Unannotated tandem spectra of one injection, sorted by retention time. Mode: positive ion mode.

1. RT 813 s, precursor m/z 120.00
   mass/charge            int
=============================
       50.0155             22
       51.0233             25
       53.0025             15
       53.0389             32
       55.0181             17
       55.0545            100
       57.0701             13
       58.0290             14
       58.0654             68
       59.0494             48
       59.0732             54
       60.0446             80
       62.9292             12
       65.0387             45
       67.0543             68
       69.0335             13
       69.0699             27
       71.0492             10
       77.0409              9
       79.0590             66
       81.0772             49
       83.0930             14
       91.0594             95
       93.0741             26
       95.0534             42
       95.0898             20
       97.0681             10
       98.9875             14
      100.0790             30
      103.0565             14
      105.0459             23
      105.0711             42
      107.0866             11
      115.0543             12
      117.0698             11
      118.0862             41

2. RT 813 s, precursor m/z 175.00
   mass/charge            int
=============================
       51.0233              6
       53.0025              4
       53.0389              7
       55.0545             62
       57.0701              4
       62.9292              6
       65.0387             10
       67.0543              7
       69.0699              7
       72.0444              4
       77.0409              4
       79.0590              9
       81.0772             10
       83.0930            100
       84.0955              6
       87.0500              9
       91.0594             14
       93.0741              7
       95.0534              7
       95.0898              8
       96.0850              5
       97.0680              5
      100.1154             58
      101.1177              4
      105.0711              9
      107.0867              8
      114.0913              5
      115.0542              8
      119.0855              9
      121.1012              5
      128.0620              4
      131.0855              4
      133.1011              6
      138.9927              9
      140.9909              4
      156.0934              4

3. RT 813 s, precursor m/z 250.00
   mass/charge            int
=============================
       53.0389             46
       55.0545             51
       59.0606             40
       65.0387             47
       67.0543             47
       69.0699             39
       71.0491             27
       77.0409             32
       79.0590             59
       81.0772             57
       83.0930             24
       85.0715             24
       87.0499             63
       91.0593            100
       93.0741             37
       95.0534             62
       95.0898             57
       97.0680             23
      105.0459             31
      105.0710             37
      107.0867             44
      109.0648             24
      109.1011             36
      115.0542             52
      119.0855             42
      121.1011             41
      123.0804             25
      128.0620             37
      133.1010             43
      135.1167             21
      145.1011             22
      147.1168             33
      159.1167             26
      161.1324             22
      173.1325             26
      189.1636             24

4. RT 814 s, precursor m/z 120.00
   mass/charge            int
=============================
       50.0155             21
       51.0233             25
       53.0025             16
       53.0389             31
       55.0181             16
       55.0545            100
       57.0702             13
       58.0290             16
       58.0654             69
       59.0494             48
       59.0732             52
       60.0446             69
       62.9292             10
       63.0231             10
       65.0387             45
       67.0543             62
       69.0336             14
       69.0699             28
       71.0492              9
       79.0590             66
       81.0772             45
       83.0931             12
       91.0594             92
       93.0741             24
       94.0456             11
       95.0534             39
       95.0898             18
       98.9875             14
      100.0790             31
      103.0565             14
      105.0459             26
      105.0711             39
      107.0867             11
      115.0542             11
      117.0698             11
      118.0862             41

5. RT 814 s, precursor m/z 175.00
   mass/charge            int
=============================
       51.0233              6
       53.0389              8
       55.0545             62
       57.0701              4
       62.9292              5
       65.0387             10
       67.0543              7
       69.0699              7
       72.0444              5
       77.0409              5
       79.0590              9
       81.0772             10
       83.0930            100
       84.0955              6
       87.0500              8
       91.0594             14
       93.0741              7
       95.0534              8
       95.0898              8
       96.0851              4
       97.0681              5
      100.1154             59
      105.0459              4
      105.0710             10
      107.0867              8
      109.1011              4
      114.0913              4
      115.0541              9
      119.0855             10
      121.1011              6
      128.0620              5
      131.0855              5
      133.1011              6
      138.9927              5
      145.1013              4
      156.0933              4

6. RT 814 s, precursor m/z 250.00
   mass/charge            int
=============================
       53.0389             46
       55.0545             51
       59.0606             41
       65.0387             42
       67.0543             45
       69.0699             37
       71.0491             26
       77.0409             35
       79.0590             58
       81.0772             56
       83.0930             24
       85.0715             22
       87.0499             57
       91.0593            100
       93.0741             35
       95.0534             65
       95.0898             53
       97.0681             24
      105.0459             34
      105.0710             40
      107.0867             45
      109.0648             22
      109.1011             33
      115.0542             54
      119.0855             40
      121.1011             39
      123.0803             22
      123.1167             22
      128.0619             36
      133.1010             38
      135.1167             22
      147.1167             34
      159.1168             24
      161.1323             21
      173.1325             26
      216.1381             24

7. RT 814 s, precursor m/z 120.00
   mass/charge            int
=============================
       50.0154             21
       51.0233             21
       53.0025             15
       53.0389             29
       55.0181             15
       55.0545            100
       57.0337             11
       57.0701             13
       58.0290             16
       58.0653             71
       59.0494             51
       59.0606             10
       59.0732             57
       60.0446             71
       62.9292             16
       65.0387             45
       67.0543             63
       69.0335             15
       69.0699             25
       79.0590             65
       81.0772             45
       83.0930             14
       91.0593             92
       93.0741             22
       94.0455              9
       95.0534             38
       95.0898             17
       98.9874             14
      100.0790             29
      103.0565             12
      105.0459             24
      105.0710             43
      107.0866             12
      115.0541             11
      117.0698             11
      118.0862             42

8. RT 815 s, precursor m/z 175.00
   mass/charge            int
=============================
       51.0233              7
       53.0389              9
       55.0545             63
       62.9292              5
       65.0387              9
       67.0543              7
       69.0699              7
       72.0444              5
       77.0409              5
       79.0590              8
       81.0772             12
       83.0930            100
       84.0955              7
       87.0500              9
       91.0593             15
       93.0741              7
       95.0534              7
       95.0898              8
       96.0850              4
       97.0680              4
      100.1154             58
      105.0459              4
      105.0711             11
      107.0867              8
      109.0648              4
      109.1012              4
      114.0913              4
      115.0542              9
      119.0855             10
      121.1012              6
      128.0620              4
      131.0855              5
      133.1011              6
      138.9926              6
      145.1011              4
      156.0934              4

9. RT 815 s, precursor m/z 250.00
   mass/charge            int
=============================
       51.0233             23
       53.0389             46
       55.0545             53
       59.0606             45
       65.0387             44
       67.0543             45
       69.0699             37
       71.0492             29
       77.0408             39
       79.0590             60
       81.0772             59
       83.0930             23
       87.0499             59
       91.0594            100
       93.0741             37
       95.0534             69
       95.0898             54
       97.0681             24
      105.0459             37
      105.0711             40
      107.0867             46
      109.0648             24
      109.1012             37
      115.0542             54
      119.0855             43
      121.1011             41
      123.0804             26
      123.1167             25
      128.0620             38
      133.1011             40
      141.0004             25
      147.1168             33
      159.1168             25
      173.1324             33
      189.1636             26
      216.1382             25

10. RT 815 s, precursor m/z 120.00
   mass/charge            int
=============================
       50.0154             21
       51.0233             20
       53.0025             16
       53.0389             32
       55.0181             14
       55.0545            100
       57.0701             11
       58.0290             16
       58.0654             65
       59.0494             59
       59.0606             10
       59.0732             50
       60.0446             70
       62.9292             17
       65.0387             43
       67.0543             56
       69.0335             14
       69.0699             27
       71.0492              9
       79.0590             60
       81.0772             40
       83.0930             13
       91.0594             83
       93.0741             22
       94.0456             10
       95.0534             34
       95.0898             16
       97.0681              9
       98.9875             12
      100.0790             30
      103.0565             12
      105.0459             22
      105.0711             37
      107.0867             10
      115.0542             10
      118.0862             40

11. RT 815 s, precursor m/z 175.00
   mass/charge            int
=============================
       51.0233              5
       53.0025              3
       53.0389              8
       55.0545             61
       62.9292              4
       65.0387              9
       67.0543              7
       69.0699              7
       72.0444              4
       77.0408              5
       79.0590              9
       81.0772             11
       83.0930            100
       84.0955              6
       87.0499              7
       91.0593             14
       93.0740              8
       95.0534              7
       95.0898              8
       97.0680              4
      100.1154             59
      105.0458              4
      105.0710             12
      107.0867              8
      109.0647              4
      109.1011              4
      114.0913              4
      115.0542              8
      119.0855             10
      121.1011              5
      128.0620              4
      131.0854              5
      133.1011              6
      138.9927              6
      145.1010              4
      156.0932              4

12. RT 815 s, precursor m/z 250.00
   mass/charge            int
=============================
       53.0389             50
       55.0545             54
       59.0606             44
       65.0387             46
       67.0543             47
       69.0699             39
       71.0491             32
       77.0409             38
       79.0590             64
       81.0772             60
       83.0930             27
       85.0715             24
       87.0500             55
       91.0593            100
       93.0741             37
       95.0534             64
       95.0898             53
       97.0681             24
      105.0459             38
      105.0710             39
      107.0867             54
      109.0648             25
      109.1011             35
      115.0542             50
      119.0855             46
      121.1011             39
      123.0804             27
      123.1168             26
      128.0620             37
      133.1010             39
      135.1167             25
      141.0004             26
      145.1011             23
      147.1167             33
      159.1167             28
      173.1324             36

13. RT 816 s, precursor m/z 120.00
   mass/charge            int
=============================
       50.0154             20
       51.0232             22
       53.0025             13
       53.0389             28
       55.0181             14
       55.0545            100
       56.0497              9
       57.0701             10
       58.0289             12
       58.0653             69
       59.0493             73
       59.0731             51
       60.0446             66
       62.9292             19
       63.0230              9
       65.0387             40
       67.0543             59
       69.0335             12
       69.0699             26
       71.0491             10
       79.0589             61
       81.0772             41
       83.0929             13
       91.0593             90
       93.0740             25
       94.0455              9
       95.0533             36
       95.0897             16
       98.9875             15
      100.0790             31
      103.0565             13
      105.0458             26
      105.0710             36
      107.0867             11
      115.0541             11
      118.0861             40

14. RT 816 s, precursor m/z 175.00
   mass/charge            int
=============================
       51.0232              5
       53.0025              4
       53.0389              7
       55.0545             59
       62.9291              5
       65.0387              8
       67.0543              7
       69.0699              6
       72.0443              4
       77.0408              5
       79.0589              9
       81.0772             10
       83.0929            100
       84.0955              7
       87.0499              6
       91.0593             13
       93.0740              8
       95.0533              7
       95.0897              8
       97.0680              4
       98.0997              3
      100.1154             60
      105.0458              4
      105.0710              9
      107.0866              9
      109.1011              4
      115.0541              8
      118.0861              4
      119.0854              9
      121.1010              6
      128.0619              4
      131.0854              5
      133.1011              5
      138.9926              8
      145.1011              4
      156.0932              4

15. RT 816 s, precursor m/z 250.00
   mass/charge            int
=============================
       53.0389             44
       55.0545             52
       59.0606             43
       65.0387             43
       67.0543             44
       69.0699             37
       71.0491             29
       77.0408             38
       79.0590             62
       81.0772             59
       83.0930             23
       85.0715             23
       87.0499             43
       91.0593            100
       93.0740             38
       95.0534             66
       95.0897             51
       97.0680             24
      105.0459             37
      105.0710             34
      107.0866             47
      109.0647             24
      109.1011             36
      115.0541             46
      119.0855             40
      121.1011             38
      123.0803             29
      123.1167             23
      128.0619             35
      133.1010             36
      135.0439             22
      135.1167             24
      145.1011             22
      147.1167             29
      159.1167             26
      173.1324             37

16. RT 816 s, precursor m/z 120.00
   mass/charge            int
=============================
       50.0154             20
       51.0233             20
       53.0025             17
       53.0389             29
       55.0181             14
       55.0545            100
       56.0497             10
       57.0337              9
       57.0701             11
       58.0290             17
       58.0653             62
       59.0494             84
       59.0732             50
       60.0446             68
       62.9292             14
       63.0231             10
       65.0387             42
       67.0543             57
       69.0335             16
       69.0699             40
       71.0491             11
       79.0590             61
       81.0772             39
       83.0930             13
       91.0593             83
       93.0741             19
       95.0534             34
       95.0898             14
       98.9875             12
      100.0790             40
      103.0565             10
      105.0459             21
      105.0710             34
      107.0866             11
      115.0541             11
      118.0862             35

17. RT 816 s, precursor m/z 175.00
   mass/charge            int
=============================
       51.0233              5
       53.0025              4
       53.0389              7
       55.0545             58
       57.0701              3
       62.9292              5
       65.0387              9
       67.0543              8
       69.0699              6
       72.0444              4
       77.0409              5
       79.0590              8
       81.0772             10
       83.0930            100
       84.0955              7
       87.0499              6
       91.0594             14
       93.0741              8
       95.0534              7
       95.0898              7
       97.0681              5
      100.1154             57
      101.1177              4
      105.0459              4
      105.0711              9
      107.0867              8
      109.0648              4
      109.1011              4
      115.0542              8
      119.0855              9
      121.1011              5
      128.0620              5
      131.0854              5
      133.1011              6
      138.9926              5
      145.1012              5

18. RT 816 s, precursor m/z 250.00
   mass/charge            int
=============================
       53.0389             45
       55.0545             57
       59.0606             46
       65.0387             40
       67.0543             41
       69.0699             46
       71.0492             28
       77.0409             37
       79.0590             59
       81.0772             56
       83.0930             23
       87.0500             34
       91.0594            100
       93.0741             38
       95.0534             58
       95.0898             50
       97.0681             30
      105.0459             33
      105.0711             38
      107.0867             44
      109.0648             23
      109.1012             32
      115.0542             48
      119.0855             38
      121.1012             35
      123.0804             27
      123.1168             23
      128.0620             37
      133.1011             33
      135.0440             29
      135.1168             26
      145.1012             22
      147.1168             24
      159.1168             26
      173.1325             36
      195.1855             22

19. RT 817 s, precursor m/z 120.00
   mass/charge            int
=============================
       50.0155             18
       51.0233             22
       53.0025             16
       53.0389             29
       55.0181             12
       55.0545            100
       56.0498              8
       57.0337              8
       57.0701             11
       58.0290             14
       58.0654             58
       59.0494             83
       59.0732             42
       60.0446             63
       62.9292             11
       65.0387             34
       67.0543             50
       69.0336             14
       69.0699             66
       71.0491              8
       73.0648              8
       79.0590             52
       81.0772             38
       83.0930             13
       91.0594             76
       93.0741             22
       95.0534             29
       95.0898             15
       98.9875             14
      100.0790             30
      103.0565             10
      105.0459             19
      105.0710             29
      107.0867              8
      115.0542              9
      118.0862             35

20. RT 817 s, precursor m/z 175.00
   mass/charge            int
=============================
       51.0233              6
       53.0025              4
       53.0389              7
       55.0545             62
       62.9292              5
       65.0387              9
       67.0543              7
       69.0699              6
       72.0444              5
       77.0409              5
       79.0590              8
       81.0772              9
       83.0930            100
       84.0955              7
       87.0500              4
       91.0594             13
       93.0741              7
       95.0534              6
       95.0898              6
       97.0680              4
       98.0997              3
      100.1154             61
      101.1177              4
      105.0711              9
      107.0867              8
      109.1011              3
      115.0542              7
      118.0862              4
      119.0855              8
      121.1011              4
      123.0804              3
      128.0620              4
      131.0855              4
      133.1011              5
      138.9927              7
      145.1012              4

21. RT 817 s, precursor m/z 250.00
   mass/charge            int
=============================
       53.0389             44
       55.0545             57
       57.0701             24
       59.0606             43
       65.0387             42
       67.0543             45
       69.0699             67
       71.0491             24
       77.0409             38
       79.0590             61
       81.0772             58
       83.0930             26
       87.0500             32
       91.0593            100
       93.0741             35
       95.0534             52
       95.0898             49
       97.0681             43
      105.0459             32
      105.0711             36
      107.0867             42
      109.1012             34
      115.0542             46
      115.0753             43
      119.0855             37
      121.1011             33
      123.0804             27
      128.0620             35
      129.0909             22
      133.1011             32
      135.0440             30
      135.1167             26
      147.1168             24
      159.1168             26
      173.1324             33
      195.1855             26

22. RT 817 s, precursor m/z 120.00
   mass/charge            int
=============================
       50.0154             19
       51.0233             18
       53.0025             17
       53.0389             25
       55.0181             12
       55.0545             92
       57.0701              8
       58.0290             10
       58.0653             59
       59.0493             62
       59.0732             41
       60.0446             52
       62.9292             17
       64.9273              9
       65.0387             32
       67.0543             46
       69.0335              9
       69.0699            100
       71.0491              9
       73.0647             12
       79.0589             43
       81.0772             32
       83.0929             11
       91.0593             61
       93.0741             17
       95.0534             25
       95.0897             10
       96.0486             11
       97.0680              7
       98.9875             12
      100.0790             24
      103.0564              9
      105.0459             17
      105.0710             25
      107.0866              8
      118.0862             37

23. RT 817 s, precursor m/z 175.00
   mass/charge            int
=============================
       51.0233              5
       53.0025              3
       53.0389              6
       55.0545             58
       56.0578              3
       57.0701              3
       62.9292              5
       65.0387              8
       67.0543              6
       69.0699              5
       72.0444              4
       77.0409              4
       79.0590              8
       81.0772             10
       83.0930            100
       84.0955              7
       87.0500              3
       91.0594             11
       93.0741              8
       95.0534              6
       95.0898              7
       97.0680              4
      100.1154             59
      101.1177              3
      105.0711              8
      107.0867              7
      109.0648              3
      115.0542              6
      118.0862              3
      119.0855              7
      121.1011              4
      128.0620              3
      131.0855              4
      133.1011              4
      138.9927             10
      140.9909              4

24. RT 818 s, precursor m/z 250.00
   mass/charge            int
=============================
       53.0389             45
       55.0545             65
       57.0701             25
       59.0606             47
       65.0387             43
       67.0543             48
       69.0699            100
       77.0408             36
       79.0590             61
       81.0772             64
       83.0930             28
       87.0500             28
       91.0593             98
       93.0741             41
       95.0534             54
       95.0898             47
       97.0680             63
      105.0459             30
      105.0710             36
      107.0867             45
      109.1011             35
      115.0542             51
      115.0753             86
      119.0855             38
      121.1011             35
      123.0803             24
      128.0620             41
      129.0909             43
      133.1010             32
      135.0439             29
      135.1167             29
      145.1011             23
      147.1167             28
      159.1167             26
      173.1324             32
      195.1855             28

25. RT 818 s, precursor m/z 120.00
   mass/charge            int
=============================
       50.0155             12
       51.0233             11
       53.0025             13
       53.0389             16
       55.0181              8
       55.0545             70
       57.0338              5
       57.0701              7
       58.0290              8
       58.0654             38
       59.0494             59
       59.0732             28
       60.0446             38
       62.9292              6
       65.0387             21
       67.0543             34
       69.0335              7
       69.0699            100
       70.0732              6
       71.0491              5
       73.0648             12
       79.0590             31
       81.0772             24
       83.0931              8
       91.0594             42
       93.0741             11
       95.0534             16
       95.0898              8
       96.0487              8
       97.0681              5
       98.9874              9
      100.0790             16
      103.0565              6
      105.0459             12
      105.0711             18
      118.0862             22

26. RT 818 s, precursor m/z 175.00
   mass/charge            int
=============================
       51.0233              6
       53.0389              8
       55.0545             61
       57.0701              3
       62.9292              5
       65.0387              8
       67.0543              7
       69.0699              6
       72.0444              5
       77.0409              5
       79.0590              8
       81.0772             11
       83.0930            100
       84.0955              6
       86.0668              4
       87.0500              4
       91.0594             14
       93.0741              8
       95.0534              7
       95.0898              8
       97.0680              4
      100.1154             59
      101.1177              4
      105.0459              3
      105.0711              9
      107.0867              9
      109.1011              4
      115.0542              7
      118.0862              4
      119.0855              8
      121.1011              4
      128.0620              4
      131.0855              5
      133.1011              5
      138.9927              6
      145.1012              3

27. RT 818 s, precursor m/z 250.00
   mass/charge            int
=============================
       53.0389             30
       55.0545             45
       57.0701             18
       59.0606             36
       65.0387             31
       67.0543             37
       69.0699            100
       71.0492             20
       77.0409             25
       79.0590             45
       81.0772             53
       83.0930             21
       87.0500             20
       91.0594             75
       93.0741             29
       95.0534             41
       95.0898             37
       97.0681             61
      105.0459             23
      105.0710             28
      107.0867             32
      109.1012             28
      115.0542             36
      115.0753             99
      119.0855             27
      121.1011             26
      123.0804             20
      128.0620             27
      129.0909             49
      133.1011             24
      135.0439             19
      135.1167             22
      159.1168             21
      173.1325             22
      195.1855             22
      213.1637             19

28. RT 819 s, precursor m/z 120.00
   mass/charge            int
=============================
       50.0155              7
       51.0233              9
       53.0025             11
       53.0389             14
       55.0181              8
       55.0545             64
       57.0701              5
       58.0290              7
       58.0654             33
       59.0494             34
       59.0732             25
       60.0446             28
       62.9292             10
       65.0387             18
       67.0543             27
       68.0496              5
       69.0336              6
       69.0699            100
       70.0733              6
       73.0648             11
       79.0590             24
       81.0772             22
       83.0566              5
       83.0930              6
       91.0594             34
       93.0740              8
       95.0534             15
       95.0898              7
       96.0487              7
       97.0681              6
       98.9875              6
      100.0790             13
      103.0565              6
      105.0459              9
      105.0710             15
      118.0862             21

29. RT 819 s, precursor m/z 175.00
   mass/charge            int
=============================
       51.0233              5
       53.0025              4
       53.0389              7
       55.0545             61
       58.0654              4
       62.9292              7
       65.0387              8
       67.0543              7
       69.0699              6
       72.0444              4
       77.0409              5
       79.0590              7
       81.0772             10
       83.0930            100
       84.0955              6
       86.0668              5
       91.0593             13
       93.0741              7
       95.0534              6
       95.0898              7
       97.0681              3
      100.1154             59
      101.1177              4
      105.0459              3
      105.0710              8
      107.0867              7
      109.0647              4
      115.0541              6
      118.0861              4
      119.0855              7
      121.1012              5
      128.0620              4
      131.0855              5
      133.1011              4
      138.9926              9
      140.9908              4

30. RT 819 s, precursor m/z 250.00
   mass/charge            int
=============================
       53.0389             29
       55.0545             49
       57.0701             17
       59.0606             33
       65.0387             31
       67.0543             38
       69.0699             94
       71.0491             18
       77.0409             24
       79.0590             47
       81.0772             53
       83.0930             20
       87.0499             16
       91.0593             68
       93.0741             28
       95.0534             40
       95.0898             35
       97.0680             60
      105.0459             18
      105.0710             28
      107.0867             29
      109.0648             16
      109.1012             25
      115.0542             34
      115.0753            100
      119.0855             28
      121.1011             25
      123.0804             22
      128.0620             26
      129.0909             48
      133.1010             22
      135.1167             18
      147.1167             16
      159.1167             18
      173.1325             19
      195.1855             17

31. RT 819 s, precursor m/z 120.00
   mass/charge            int
=============================
       50.0154              9
       51.0233             11
       53.0025             13
       53.0389             13
       55.0181              9
       55.0545             68
       57.0701              6
       58.0290              8
       58.0653             32
       59.0493             49
       59.0731             22
       60.0446             35
       62.9292              9
       65.0387             19
       67.0543             31
       69.0335              5
       69.0699            100
       70.0732              6
       73.0647             12
       79.0589             27
       81.0772             25
       83.0566              5
       83.0930              7
       91.0593             37
       93.0740             10
       95.0533             14
       95.0898              9
       96.0486              6
       97.0681              5
       98.9874              7
      100.0790             15
      103.0564              6
      105.0459              9
      105.0710             14
      115.0542              5
      118.0861             20

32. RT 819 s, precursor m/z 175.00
   mass/charge            int
=============================
       51.0233              6
       53.0025              3
       53.0389              8
       55.0545             60
       58.0654              5
       62.9292              5
       65.0387              8
       67.0543              6
       69.0699              7
       72.0444              4
       77.0408              5
       79.0590              8
       81.0772             10
       83.0930            100
       84.0955              7
       86.0668              7
       91.0593             13
       93.0741              8
       95.0534              6
       95.0898              7
       97.0680              3
      100.1154             59
      101.1176              4
      105.0710              8
      107.0867              7
      109.0647              3
      109.1011              3
      115.0541              6
      118.0862              4
      119.0855              7
      121.1011              4
      128.0618              4
      131.0854              4
      133.1011              4
      138.9926             11
      140.9908              5

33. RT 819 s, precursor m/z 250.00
   mass/charge            int
=============================
       53.0389             31
       55.0545             52
       57.0701             18
       59.0606             37
       65.0387             32
       67.0543             41
       69.0699            100
       71.0491             20
       77.0408             26
       79.0590             49
       81.0772             58
       83.0930             22
       85.0715             16
       86.0668             19
       87.0499             16
       91.0593             71
       93.0741             28
       95.0534             37
       95.0898             37
       97.0681             64
      105.0459             19
      105.0710             25
      107.0867             29
      109.0648             16
      109.1011             26
      115.0542             34
      115.0753             96
      119.0855             25
      121.1011             27
      123.0803             22
      123.1167             17
      128.0620             24
      129.0909             47
      133.1010             22
      159.1167             19
      213.1636             16

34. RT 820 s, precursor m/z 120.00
   mass/charge            int
=============================
       50.0154             13
       51.0233             14
       53.0025             14
       53.0389             17
       55.0181              9
       55.0545             76
       56.0497              6
       57.0701              6
       58.0290              9
       58.0653             40
       59.0493             49
       59.0732             30
       60.0446             37
       62.9292             11
       65.0387             23
       67.0543             35
       69.0335              7
       69.0699            100
       73.0647             12
       79.0590             33
       81.0772             32
       83.0566              6
       83.0929              8
       91.0593             42
       93.0740             12
       95.0534             18
       95.0898              9
       96.0487             10
       97.0681              6
       98.9875              9
      100.0790             18
      103.0565              6
      105.0459             13
      105.0710             17
      107.0867              6
      118.0862             24

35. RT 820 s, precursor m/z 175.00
   mass/charge            int
=============================
       51.0233              5
       53.0025              4
       53.0389              7
       55.0545             60
       58.0653              5
       62.9292              7
       64.9273              3
       65.0387              8
       67.0543              6
       69.0699              7
       77.0408              4
       79.0590              8
       81.0772             10
       83.0930            100
       84.0955              7
       86.0668              9
       91.0593             13
       93.0740              8
       95.0534              6
       95.0898              7
       97.0680              3
      100.1154             61
      101.1177              4
      105.0459              3
      105.0710              9
      107.0867              8
      109.0648              3
      115.0542              6
      118.0861              4
      119.0855              7
      121.1011              5
      128.0620              4
      131.0854              4
      133.1011              4
      138.9927              7
      145.1012              3

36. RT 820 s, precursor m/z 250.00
   mass/charge            int
=============================
       53.0389             36
       55.0545             51
       57.0701             20
       59.0606             51
       65.0387             36
       67.0543             47
       69.0699            100
       71.0491             23
       77.0409             31
       79.0590             60
       81.0772             76
       83.0930             29
       86.0668             28
       91.0593             78
       93.0741             33
       95.0534             47
       95.0898             46
       97.0681             66
       99.0838             23
      105.0459             24
      105.0710             28
      107.0867             37
      109.0648             19
      109.1012             31
      115.0542             40
      115.0753             98
      119.0855             30
      121.1011             33
      123.0804             26
      123.1168             21
      128.0620             31
      129.0909             45
      133.1011             24
      135.1167             21
      147.1167             21
      159.1168             22

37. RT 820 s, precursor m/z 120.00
   mass/charge            int
=============================
       50.0155             17
       51.0233             17
       53.0025             16
       53.0389             23
       55.0181             12
       55.0545             95
       56.0497              7
       57.0337              7
       57.0701             10
       58.0290             15
       58.0654             49
       59.0494             71
       59.0732             36
       60.0446             52
       62.9292             12
       65.0387             30
       67.0543             44
       69.0335              7
       69.0699            100
       70.0733              8
       73.0648             12
       79.0590             43
       81.0772             40
       83.0566              7
       83.0930             11
       91.0594             57
       93.0741             15
       95.0534             23
       95.0898             12
       96.0487              9
       98.9875             12
      100.0790             26
      103.0566              8
      105.0459             16
      105.0710             21
      118.0862             28

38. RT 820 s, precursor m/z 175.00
   mass/charge            int
=============================
       51.0233              5
       53.0025              4
       53.0389              7
       55.0545             58
       58.0654              6
       62.9292              4
       65.0387              8
       67.0543              7
       69.0699              8
       72.0444              4
       77.0409              4
       79.0590              8
       81.0772             11
       83.0930            100
       84.0955              6
       86.0668             10
       91.0594             12
       93.0741              8
       95.0534              6
       95.0898              7
       97.0681              4
      100.1154             57
      101.1177              3
      105.0459              3
      105.0711              9
      107.0867              7
      109.1012              4
      115.0542              6
      117.0699              3
      118.0863              4
      119.0855              6
      121.1011              5
      128.0620              4
      131.0855              5
      133.1010              4
      138.9927              5

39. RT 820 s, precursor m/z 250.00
   mass/charge            int
=============================
       53.0389             41
       55.0545             66
       57.0701             25
       59.0606             69
       65.0387             43
       67.0543             57
       69.0699            100
       71.0491             29
       71.0855             24
       77.0408             35
       79.0590             68
       81.0772             87
       83.0930             34
       85.0715             25
       86.0668             36
       91.0593             93
       93.0740             43
       95.0534             49
       95.0898             58
       97.0680             61
       99.0837             29
      105.0459             26
      105.0710             40
      107.0867             45
      109.1011             39
      115.0542             47
      115.0753             84
      119.0855             36
      121.1011             40
      123.0804             30
      123.1167             25
      128.0620             34
      129.0909             42
      133.1010             29
      135.1167             25
      159.1167             26

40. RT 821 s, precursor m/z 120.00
   mass/charge            int
=============================
       50.0154             15
       51.0233             17
       53.0025             15
       53.0389             23
       55.0181             12
       55.0545            100
       57.0337              9
       57.0701              9
       58.0289             14
       58.0653             59
       59.0494             86
       59.0732             43
       60.0446             60
       62.9292             12
       65.0387             35
       67.0543             53
       69.0336             12
       69.0699             92
       71.0492              9
       73.0648             11
       79.0590             52
       81.0772             45
       83.0930             12
       91.0594             73
       93.0741             21
       95.0534             24
       95.0898             15
       96.0487              9
       97.0680              7
       98.9875             13
      100.0790             30
      103.0565             10
      105.0459             18
      105.0711             24
      115.0543              7
      118.0862             34

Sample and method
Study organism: Air samples (PM2.5)
Acquired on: Q Exactive HF-X
Extract: water (water-soluble organic compounds)
Material: PM2.5 air particulate
Data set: MCOH LC-Orbitrap HRMS ESI+ WSOC Dataset
Tags: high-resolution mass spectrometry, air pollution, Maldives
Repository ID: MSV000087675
